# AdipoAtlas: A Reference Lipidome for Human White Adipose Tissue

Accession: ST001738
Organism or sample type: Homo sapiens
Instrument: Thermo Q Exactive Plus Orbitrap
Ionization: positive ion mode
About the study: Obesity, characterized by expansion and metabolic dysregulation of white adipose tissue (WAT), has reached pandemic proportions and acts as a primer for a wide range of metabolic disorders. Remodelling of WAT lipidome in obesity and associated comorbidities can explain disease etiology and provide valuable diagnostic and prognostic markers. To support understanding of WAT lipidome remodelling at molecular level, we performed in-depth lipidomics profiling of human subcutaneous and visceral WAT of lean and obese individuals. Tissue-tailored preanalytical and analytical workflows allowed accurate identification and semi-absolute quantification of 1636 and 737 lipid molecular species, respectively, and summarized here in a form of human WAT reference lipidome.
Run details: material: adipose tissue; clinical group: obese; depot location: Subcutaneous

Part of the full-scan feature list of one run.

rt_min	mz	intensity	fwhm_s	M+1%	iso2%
11.76	432.300	5.2e5	9	27	-
11.77	102.092	3.3e6	10	-	-
11.77	736.512	1.4e6	16	-	-
11.77	391.288	5.8e5	9	-	-
11.78	298.310	1.0e6	10	-	-
11.81	141.000	3.9e6	8	-	-
11.81	283.205	3.6e6	10	44	-
11.81	177.055	1.6e6	11	-	-
11.81	223.133	5.1e5	11	-	-
11.82	121.966	7.8e5	16	-	-
11.83	466.366	4.0e6	13	-	-
11.83	149.023	1.8e6	10	-	-
11.83	879.800	7.5e5	8	21	-
11.83	410.318	7.3e5	10	32	-
11.83	518.379	6.1e5	10	29	-
11.84	312.326	3.3e6	12	22	-
11.84	737.014	1.2e6	17	-	-
11.85	214.084	1.2e6	9	-	-
11.87	877.793	4.3e6	8	56	-
11.87	452.398	1.3e6	12	13	-
11.87	467.369	1.1e6	12	-	-
11.87	410.399	7.1e5	9	37	-
11.88	141.000	4.0e6	7	-	-
11.88	177.055	1.5e6	3	-	-
11.89	118.065	2.2e6	10	-	-
11.89	103.956	1.4e6	6	-	-
11.89	215.089	1.3e6	19	-	-
11.89	223.096	8.5e5	23	-	-
11.90	146.980	4.8e6	19	-	-
11.90	714.499	9.8e5	16	102	-
11.91	125.986	1.1e6	38	-	-
11.96	103.956	1.5e6	12	-	-
11.96	220.934	1.1e6	13	-	-
11.97	177.055	1.5e6	5	-	-
11.97	692.486	7.4e5	17	88	-
11.98	102.092	3.5e6	15	7	-
12.03	118.065	2.1e6	7	-	-
12.04	934.639	4.0e6	10	64	21
12.04	955.569	2.8e6	9	66	22
12.04	427.357	5.5e5	15	-	-
12.05	939.595	3.2e6	9	60	20
12.06	105.954	7.1e5	127	-	-
12.06	214.095	1.0e6	12	-	-
12.09	214.084	1.3e6	11	-	-
12.10	670.975	5.9e5	11	-	-
12.12	214.084	1.4e6	22	-	-
12.13	164.013	9.1e5	48	-	-
12.13	670.473	6.1e5	17	-	-
12.13	159.030	7.8e5	14	-	-
12.18	339.332	9.7e5	11	-	-
12.19	141.000	3.9e6	10	-	-
12.19	118.065	2.5e6	21	-	-
12.19	384.403	2.4e6	16	-	-
12.19	215.089	1.1e6	13	-	-
12.19	223.096	8.5e5	7	-	-
12.21	419.315	2.7e6	50	25	-
12.22	338.360	1.6e6	9	-	-
12.22	338.315	1.1e6	3	-	-
12.22	675.706	6.2e5	8	-	-
12.22	254.248	5.1e5	9	-	-
12.23	338.351	3.6e6	5	-	-
12.23	338.325	2.0e6	8	21	-
12.23	212.074	2.0e6	141	-	-
12.23	101.079	6.6e5	757	-	-
12.24	472.436	6.3e5	6	35	-
12.25	362.330	1.5e6	10	-	-
12.25	318.228	6.8e5	10	-	-
12.25	697.657	5.9e5	8	-	-
12.25	135.117	5.8e5	7	-	-
12.25	102.092	3.3e6	24	-	-
12.25	303.304	1.3e6	7	-	-
12.25	337.512	1.2e6	11	-	-
12.25	338.546	1.0e6	10	29	-
12.25	339.172	9.3e5	11	-	-
12.25	282.279	7.5e5	9	-	-
12.25	226.216	6.6e5	6	-	-
12.25	212.201	5.7e5	9	-	-
12.25	639.956	5.7e5	5	-	-
12.26	551.424	8.2e5	10	-	-
12.28	667.793	5.8e5	12	-	-
12.28	338.294	5.2e5	5	-	-
12.29	355.368	1.9e6	11	26	-
12.29	114.092	1.5e6	32	-	-
12.29	422.294	7.0e5	10	-	-
12.29	480.405	5.9e5	7	-	-
12.29	268.263	5.8e5	10	-	-
12.30	376.297	3.0e6	20	-	-
12.30	149.023	2.0e6	58	-	-
12.30	339.357	1.3e6	8	-	-
12.30	338.141	8.2e5	11	32	-
12.31	338.356	2.5e6	7	26	-
12.31	447.383	1.1e6	8	-	-
12.31	109.102	6.1e5	12	-	-
12.31	653.786	6.1e5	6	-	-
12.32	226.216	6.3e5	5	-	-
12.32	433.331	6.4e5	22	-	-
12.33	146.980	3.8e6	5	-	-
12.33	668.127	7.5e5	8	-	-
12.34	653.452	7.2e5	19	-	-
12.36	141.000	4.6e6	3	-	-
12.36	215.089	1.4e6	26	-	-
12.36	103.956	1.4e6	12	-	-
12.36	214.084	1.2e6	7	-	-
12.36	159.030	9.4e5	24	-	-
12.36	377.301	8.9e5	19	-	-
12.36	215.096	5.4e5	9	-	-
12.37	214.084	1.2e6	6	-	-
12.38	653.117	6.7e5	12	-	-
12.38	199.189	1.7e6	67	10	-
12.38	223.096	8.6e5	10	-	-
12.38	649.660	5.2e5	7	53	-
12.39	638.777	9.3e5	14	-	-
12.39	617.442	6.6e5	9	69	-
12.40	141.000	4.4e6	9	-	-
12.42	312.326	5.6e6	10	20	-
12.42	424.350	1.6e6	9	-	-
12.42	216.923	9.1e5	30	-	-
12.42	445.329	5.1e5	8	32	-
12.43	146.980	5.1e6	5	-	-
12.44	158.154	7.6e5	707	-	-
12.44	470.420	6.1e5	13	-	-
12.46	639.111	6.9e5	8	-	-
12.46	492.402	6.6e5	10	-	-
12.48	638.442	8.4e5	15	-	-
12.48	223.096	7.8e5	4	-	-
12.49	624.435	5.9e5	18	-	-
12.50	565.404	1.3e6	20	41	-
12.50	214.095	1.2e6	33	-	-
12.50	485.360	7.8e5	12	29	7
12.50	595.931	5.2e5	7	40	-
12.51	623.767	8.8e5	16	104	-
12.51	445.367	8.6e5	10	28	-
12.51	223.096	7.5e5	3	-	-
12.53	177.055	1.6e6	4	-	-
12.53	595.429	6.4e5	9	-	-
12.53	424.334	5.5e5	13	-	-
12.54	160.023	5.9e5	10	-	-
12.55	442.425	9.2e5	11	-	-
12.55	464.407	7.6e5	10	-	-
12.56	125.986	1.2e6	65	-	-
12.57	223.096	9.2e5	13	-	-
12.58	146.980	4.9e6	47	-	-
12.58	141.000	4.6e6	5	-	-
12.58	103.956	1.5e6	15	-	-
12.58	214.084	1.4e6	14	-	-
12.59	609.091	9.2e5	17	102	-
12.64	164.920	8.6e5	68	-	-
12.65	976.650	1.6e6	9	62	-
12.65	594.416	7.5e5	15	29	-
12.65	463.378	6.4e5	15	-	-
12.66	488.394	5.8e5	9	-	-
12.66	609.760	5.1e5	16	-	-
12.68	102.092	3.3e6	8	-	-
12.68	573.416	8.6e5	9	22	-
12.68	997.579	8.4e5	9	71	24
12.69	177.055	1.7e6	12	-	-
12.69	220.934	1.1e6	56	-	-
12.69	981.605	7.4e5	8	59	-
12.69	283.206	5.5e5	10	-	-
12.70	118.065	2.2e6	8	-	-
12.70	579.741	5.9e5	15	92	-
12.70	141.000	4.4e6	8	-	-
12.70	103.956	1.5e6	18	-	-
12.70	214.085	1.4e6	18	-	-
12.70	214.085	1.0e6	4	-	-
12.70	594.750	8.0e5	15	14	-
12.70	160.023	6.2e5	10	-	-
12.70	145.985	6.0e5	38	-	-
12.71	158.964	7.1e5	34	-	-
12.74	860.593	5.7e5	17	-	-
12.79	177.055	1.7e6	5	-	-
12.79	223.096	8.3e5	10	-	-
12.81	861.095	5.6e5	17	62	-
12.82	553.418	5.2e5	8	54	-
12.83	164.013	9.7e5	71	-	-
12.83	551.403	8.5e5	8	67	-
12.85	184.073	1.1e6	6	8	-
12.86	102.092	3.7e6	3	7	-
12.86	214.084	1.3e6	14	-	-
12.88	669.494	5.4e6	11	37	8
12.88	737.481	1.2e6	11	39	-
12.88	838.580	8.0e5	17	87	-
12.88	685.468	5.3e5	10	-	-
12.89	807.565	1.8e6	10	27	6
12.90	215.089	1.3e6	29	-	-
12.90	214.095	1.2e6	20	-	-
12.91	806.562	3.5e6	10	-	-
12.93	141.000	4.0e6	12	-	-
12.96	529.390	6.2e5	10	59	-
12.97	366.373	6.3e5	11	26	-
12.98	419.352	1.4e6	10	33	-
12.98	816.567	8.1e5	16	102	-
13.00	141.000	3.8e6	4	-	-
13.02	118.065	2.1e6	17	-	-
13.02	159.011	1.4e6	93	-	-
13.03	794.554	8.3e5	16	-	-
13.04	223.096	8.4e5	3	-	-
13.08	795.056	9.1e5	15	21	-
13.08	223.096	8.5e5	5	-	-
13.08	673.528	6.1e5	14	-	-
